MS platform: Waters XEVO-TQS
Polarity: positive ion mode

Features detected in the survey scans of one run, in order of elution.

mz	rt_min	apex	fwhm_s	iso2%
157.145	9.79	1.9e6	32	-
120.534	9.79	1.8e6	133	-
262.689	9.79	1.5e6	28	-
276.706	9.79	1.5e6	38	-
279.202	9.79	1.3e6	25	-
435.119	9.79	1.3e6	51	-
168.217	9.79	1.2e6	63	-
200.540	9.79	1.0e6	19	-
121.110	9.84	3.4e6	92	-
337.191	9.84	3.3e6	92	-
311.973	9.84	2.6e6	152	-
192.283	9.84	2.4e6	92	-
345.960	9.84	2.0e6	85	-
235.743	9.84	1.5e6	32	-
408.429	9.84	1.5e6	44	-
79.058	9.84	1.4e6	28	-
188.955	9.84	1.4e6	41	-
294.820	9.84	1.3e6	38	-
408.173	9.90	3.1e6	73	-
312.165	9.90	2.7e6	190	-
314.213	9.90	1.7e6	51	-
364.201	9.90	1.5e6	25	-
478.962	9.90	1.5e6	38	-
432.111	9.90	1.5e6	54	-
479.090	9.90	1.5e6	73	-
199.004	9.90	1.2e6	35	-
313.829	9.95	3.9e6	35	-
146.904	9.95	2.8e6	212	-
337.255	9.95	2.3e6	98	-
278.498	9.95	2.1e6	38	-
158.937	9.95	1.8e6	22	-
168.153	9.95	1.5e6	101	-
261.153	9.95	1.4e6	44	-
318.822	9.95	1.4e6	28	-
434.863	9.95	1.3e6	32	-
150.616	9.95	1.2e6	25	-
159.257	9.95	1.1e6	25	-
120.918	10.00	2.9e6	82	-
147.032	10.00	2.9e6	263	-
293.924	10.00	2.1e6	92	-
